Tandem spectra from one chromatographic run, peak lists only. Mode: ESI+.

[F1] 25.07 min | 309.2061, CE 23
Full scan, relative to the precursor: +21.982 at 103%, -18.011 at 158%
51.0528 (857)
52.9176 (815)
53.9336 (874)
92.9096 (837)
133.8231 (884)
146.8484 (999)

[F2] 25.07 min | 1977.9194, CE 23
200.8615 (774)
220.2703 (953)
231.3869 (999)
305.7328 (802)
374.1044 (925)
465.5117 (782)
479.4250 (784)
506.0434 (883)
548.1815 (775)
1261.1177 (888)
1929.4458 (912)

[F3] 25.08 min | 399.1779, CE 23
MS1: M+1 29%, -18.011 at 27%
63.7279 (26)
70.0634 (23)
80.5739 (29)
88.4269 (25)
103.2433 (27)
124.7879 (24)
129.4292 (28)
134.2793 (27)
199.3188 (24)
219.5374 (28)
274.5874 (31)
399.1775 (999)

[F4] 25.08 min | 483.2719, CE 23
62.3102 (526)
69.1281 (560)
70.3247 (664)
73.7926 (586)
81.7685 (673)
83.0890 (626)
85.2007 (559)
114.5446 (484)
143.6000 (566)
202.0888 (999)
272.7676 (625)

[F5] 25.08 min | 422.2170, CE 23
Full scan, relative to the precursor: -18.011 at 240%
66.0473 (947)
68.0121 (852)
69.9566 (960)
75.9282 (873)
132.8982 (999)
138.0811 (957)
165.9862 (985)
302.0074 (925)

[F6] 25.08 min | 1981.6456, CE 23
249.7453 (823)
373.1642 (800)
408.9062 (862)
461.6899 (752)
530.3711 (800)
989.8335 (867)
1878.5093 (999)

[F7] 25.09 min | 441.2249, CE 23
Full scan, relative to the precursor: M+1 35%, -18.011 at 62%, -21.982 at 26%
97.0532 (44)
118.0142 (47)
150.9221 (49)
167.9088 (45)
329.9181 (43)
441.2249 (999)

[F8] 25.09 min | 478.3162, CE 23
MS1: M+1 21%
118.9560 (564)
158.8171 (633)
180.1992 (681)
202.0656 (999)
217.9535 (614)
247.0308 (634)
345.3591 (563)

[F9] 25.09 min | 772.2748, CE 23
202.0903 (999)
261.1312 (644)
261.2836 (642)
347.8411 (719)
449.3577 (761)

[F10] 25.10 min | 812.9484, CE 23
109.9001 (913)
146.0588 (833)
442.5054 (881)
458.9183 (999)

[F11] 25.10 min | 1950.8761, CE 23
157.1104 (797)
162.9411 (967)
172.5517 (868)
198.1321 (865)
247.4091 (813)
304.9262 (735)
336.2085 (806)
388.2428 (818)
417.5232 (731)
456.8033 (841)
767.3979 (999)
1116.1942 (909)
1763.5101 (939)
1921.0294 (891)

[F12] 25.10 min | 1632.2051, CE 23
157.0383 (868)
172.0132 (914)
309.9224 (850)
378.0885 (940)
385.1042 (920)
903.7880 (922)
979.5263 (999)
1190.9711 (915)
1318.9520 (902)

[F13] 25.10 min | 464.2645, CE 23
64.4592 (988)
71.5275 (999)
103.9083 (927)
123.7039 (847)
131.3757 (919)
171.7656 (912)
210.8680 (854)
253.7109 (811)
291.2817 (989)

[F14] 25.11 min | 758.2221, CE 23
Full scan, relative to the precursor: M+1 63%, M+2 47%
107.9674 (52)
149.0451 (73)
156.9626 (43)
167.0558 (103)
221.0847 (90)
225.0434 (125)
239.0810 (43)
239.0953 (170)
261.0596 (46)
281.0510 (255)
295.1029 (82)
299.0617 (999)
341.0183 (90)
355.0701 (380)
359.0287 (346)
415.0359 (351)
429.0884 (515)
480.8736 (43)
503.1072 (522)
758.2216 (72)

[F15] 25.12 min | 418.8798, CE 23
65.0237 (962)
102.1062 (958)
198.8065 (925)
228.1861 (999)
233.7546 (883)

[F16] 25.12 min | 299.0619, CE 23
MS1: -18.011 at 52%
53.9637 (847)
82.0095 (842)
83.9869 (999)
225.1274 (978)
247.1124 (990)

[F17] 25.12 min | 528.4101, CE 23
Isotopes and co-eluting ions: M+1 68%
69.0137 (544)
91.9626 (639)
116.9664 (666)
155.8531 (663)
195.1757 (584)
202.0657 (999)
343.7151 (637)

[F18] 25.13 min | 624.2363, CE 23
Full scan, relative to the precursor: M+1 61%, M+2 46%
76.0439 (999)
221.9428 (935)
369.1209 (905)
491.0784 (861)

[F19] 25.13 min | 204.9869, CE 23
77.0873 (91)
83.8782 (101)
88.9782 (134)
136.8587 (104)
179.1017 (101)
201.9216 (101)
202.0655 (175)
204.9869 (999)

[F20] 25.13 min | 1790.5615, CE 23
205.5636 (829)
248.1022 (861)
252.7798 (830)
312.1194 (979)
382.3736 (999)
571.8102 (859)
678.0502 (853)
695.6891 (887)
902.4555 (938)
1376.1237 (950)

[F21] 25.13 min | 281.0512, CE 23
117.9629 (388)
126.9730 (386)
143.0264 (482)
208.1043 (415)
281.0508 (999)

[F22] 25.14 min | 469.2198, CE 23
58.0232 (457)
63.9368 (399)
103.8857 (463)
115.8845 (431)
194.1680 (437)
238.1011 (454)
421.2395 (459)
426.7172 (378)
469.2184 (999)

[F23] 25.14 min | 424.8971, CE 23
50.9913 (646)
74.8851 (563)
181.0541 (569)
202.0888 (999)
254.8508 (597)
264.1311 (564)
341.3369 (587)
418.9464 (594)

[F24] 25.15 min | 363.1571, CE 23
62.9191 (227)
85.1206 (256)
193.0828 (245)
233.0543 (361)
363.1563 (999)

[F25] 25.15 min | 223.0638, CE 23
89.9757 (138)
181.0380 (118)
223.0640 (999)

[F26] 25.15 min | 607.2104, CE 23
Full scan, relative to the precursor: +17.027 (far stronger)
69.9470 (624)
105.8628 (641)
202.0655 (999)
345.9645 (649)
542.7720 (731)

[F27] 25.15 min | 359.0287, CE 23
57.6858 (877)
70.6598 (999)
95.6730 (920)
106.2246 (835)
110.3303 (802)
123.0498 (801)
145.7677 (849)
160.2676 (890)
160.4092 (911)
166.8927 (910)
191.2074 (817)
222.3860 (862)

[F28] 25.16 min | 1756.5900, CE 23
156.8989 (961)
249.4022 (892)
257.2809 (889)
325.5045 (940)
540.1862 (999)
602.1420 (961)

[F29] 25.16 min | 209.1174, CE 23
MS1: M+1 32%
80.0776 (46)
135.0805 (700)
209.1171 (999)

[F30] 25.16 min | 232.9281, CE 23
88.9782 (914)
98.9594 (881)
149.1157 (993)
232.9285 (999)

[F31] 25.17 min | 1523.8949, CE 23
157.5690 (853)
236.8362 (853)
244.3355 (928)
468.4023 (869)
915.6751 (988)
996.0485 (999)

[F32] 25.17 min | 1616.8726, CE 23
201.5325 (753)
202.0658 (999)
260.9596 (730)
383.6315 (794)
497.2385 (720)
532.1937 (727)
586.2548 (697)
1019.0363 (809)
1484.0574 (700)

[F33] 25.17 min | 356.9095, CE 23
67.9319 (725)
91.0576 (628)
104.0451 (677)
169.8214 (644)
209.9368 (686)
285.0086 (999)
287.0076 (956)
299.8066 (653)

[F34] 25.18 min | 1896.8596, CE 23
150.5314 (834)
217.0009 (785)
224.8210 (758)
659.3094 (999)
885.8249 (801)

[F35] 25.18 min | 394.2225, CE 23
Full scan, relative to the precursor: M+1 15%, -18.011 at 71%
55.0220 (807)
61.9879 (894)
62.0860 (999)
101.0658 (689)
212.8165 (971)
219.9767 (942)
305.8171 (965)
363.6950 (905)
384.3604 (917)

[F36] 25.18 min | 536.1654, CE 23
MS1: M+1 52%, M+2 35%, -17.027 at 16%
74.9314 (194)
148.0607 (175)
202.0654 (327)
281.0504 (281)
283.6944 (193)
299.0615 (999)
320.3191 (192)
415.0372 (240)
503.1088 (306)

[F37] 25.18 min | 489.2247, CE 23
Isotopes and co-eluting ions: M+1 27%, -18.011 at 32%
107.1088 (66)
220.7797 (65)
245.0459 (64)
270.2072 (69)
489.2243 (999)

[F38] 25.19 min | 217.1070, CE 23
71.9318 (149)
72.9071 (160)
77.0933 (168)
93.0425 (162)
155.0706 (226)
217.1068 (999)

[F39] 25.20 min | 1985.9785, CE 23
211.2107 (869)
294.6844 (762)
401.9899 (750)
594.8482 (885)
721.9931 (999)
1237.4336 (878)
1374.4451 (915)

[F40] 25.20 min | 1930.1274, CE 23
153.0235 (596)
153.0325 (598)
168.3731 (692)
204.4516 (627)
220.6245 (620)
254.2024 (575)
412.2415 (593)
505.9787 (648)
789.0862 (682)
1150.8585 (999)

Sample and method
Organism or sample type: Homo sapiens
Mass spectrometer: Thermo Orbitrap Exploris 240
Preparation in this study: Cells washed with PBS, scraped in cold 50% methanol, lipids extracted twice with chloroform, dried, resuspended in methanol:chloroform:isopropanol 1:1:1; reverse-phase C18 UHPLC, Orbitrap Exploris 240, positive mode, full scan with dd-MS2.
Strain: HFF-hTERT fibroblasts
Material: cultured fibroblast cells
Treatment: mock infection
Time: 72 hours post infection
Sample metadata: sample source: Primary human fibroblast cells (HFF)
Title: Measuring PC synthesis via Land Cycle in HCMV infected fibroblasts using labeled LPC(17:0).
